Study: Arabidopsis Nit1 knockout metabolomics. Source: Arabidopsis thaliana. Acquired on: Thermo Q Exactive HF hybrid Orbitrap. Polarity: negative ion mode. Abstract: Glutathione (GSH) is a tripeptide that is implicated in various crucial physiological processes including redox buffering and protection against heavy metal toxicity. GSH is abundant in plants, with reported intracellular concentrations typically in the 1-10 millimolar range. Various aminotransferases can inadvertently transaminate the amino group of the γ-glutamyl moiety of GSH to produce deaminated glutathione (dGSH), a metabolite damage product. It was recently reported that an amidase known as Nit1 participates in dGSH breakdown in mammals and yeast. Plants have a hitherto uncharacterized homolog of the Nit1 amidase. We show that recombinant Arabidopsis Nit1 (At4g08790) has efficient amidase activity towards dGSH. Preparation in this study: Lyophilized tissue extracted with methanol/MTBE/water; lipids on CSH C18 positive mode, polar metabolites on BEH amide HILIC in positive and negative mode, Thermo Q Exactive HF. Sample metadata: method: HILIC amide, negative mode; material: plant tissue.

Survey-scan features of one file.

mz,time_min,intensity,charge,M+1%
223.028,8.13,1.1e6,-,-
204.087,8.13,9.9e5,-,-
116.006,8.13,7.4e5,1,17
275.065,8.13,5.9e5,-,-
211.070,8.13,4.8e5,-,-
72.008,8.13,4.6e5,-,-
254.015,8.13,4.1e5,-,-
133.003,8.13,3.6e5,-,-
308.992,8.13,3.2e5,-,-
258.979,8.13,3.1e5,-,-
111.008,8.13,3.1e5,-,-
119.047,8.13,2.5e5,-,-
260.059,8.13,2.4e5,-,-
131.159,8.13,2.3e5,-,-
294.029,8.13,2.3e5,-,-
132.592,8.13,2.2e5,-,-
295.104,8.13,2.1e5,-,-
230.043,8.14,4.2e5,-,-
248.922,8.14,3.0e5,-,-
385.045,8.14,2.4e5,-,-
208.061,8.15,2.7e6,-,-
133.008,8.15,1.2e6,-,-
72.992,8.15,9.7e5,-,-
78.958,8.15,3.8e5,-,-
189.004,8.15,3.3e5,-,-
203.103,8.15,3.1e5,-,-
207.014,8.15,3.0e5,-,-
304.034,8.15,2.8e5,-,-
568.084,8.15,3.9e5,-,-
250.039,8.15,3.8e5,-,-
332.084,8.15,3.1e5,-,-
161.045,8.17,2.4e6,1,6
119.034,8.17,2.1e6,-,-
101.023,8.17,8.9e5,-,-
274.055,8.17,2.7e5,-,-
182.056,8.17,2.6e5,-,-
138.970,8.18,2.2e5,-,-
119.034,8.19,8.4e5,-,-
289.018,8.19,5.6e5,1,8
116.034,8.20,7.4e5,1,7
91.002,8.21,2.0e6,-,-
231.098,8.22,7.9e5,1,14
132.066,8.22,3.0e5,-,-
300.073,8.24,1.4e6,1,12
256.083,8.24,9.8e5,1,13
271.069,8.24,4.9e5,-,-
122.024,8.25,4.8e5,-,-
317.063,8.25,4.1e5,1,11
273.073,8.25,2.4e5,-,-
133.039,8.25,4.4e5,1,9
250.018,8.26,2.9e5,-,-
89.023,8.27,1.0e6,-,-
133.042,8.27,9.3e5,1,4
255.055,8.27,7.9e5,-,-
353.036,8.27,7.4e5,-,-
335.026,8.27,4.9e5,-,-
243.062,8.27,4.5e5,1,15
308.992,8.27,4.1e5,-,-
227.937,8.27,3.8e5,-,-
321.083,8.27,2.7e5,-,-
331.948,8.27,2.4e5,-,-
173.092,8.27,2.4e5,-,-
236.089,8.27,2.1e5,-,-
91.002,8.29,1.9e6,-,-
101.024,8.29,4.5e5,-,-
132.986,8.30,1.1e6,-,-
232.931,8.30,5.8e5,1,18
245.114,8.30,2.9e5,-,-
133.008,8.31,8.8e5,-,-
175.060,8.31,4.1e5,-,-
546.169,8.31,2.9e5,-,-
133.436,8.31,2.1e5,-,-
507.157,8.32,3.5e6,1,19
551.184,8.32,3.3e6,1,18
96.778,8.32,1.9e6,-,-
477.147,8.32,1.7e6,1,18
96.780,8.32,1.1e6,-,-
549.168,8.32,1.0e6,1,20
132.984,8.32,9.9e5,-,-
583.129,8.32,8.4e5,-,-
241.012,8.32,8.4e5,-,-
101.026,8.32,7.7e5,-,-
281.088,8.32,7.6e5,-,-
85.277,8.32,7.3e5,-,-
521.173,8.32,7.3e5,-,-
61.986,8.32,7.2e5,-,-
729.232,8.32,6.3e5,1,25
460.168,8.32,6.1e5,-,-
491.162,8.32,5.9e5,1,30
101.028,8.32,4.1e5,-,-
75.914,8.32,3.9e5,-,-
623.205,8.32,3.8e5,-,-
85.279,8.32,3.7e5,-,-
505.178,8.32,2.9e5,-,-
97.029,8.32,2.7e5,-,-
229.937,8.32,2.6e5,-,-
385.027,8.32,2.5e5,-,-
389.218,8.32,2.5e5,-,-
133.016,8.33,1.4e6,-,-
89.023,8.33,1.0e6,-,-
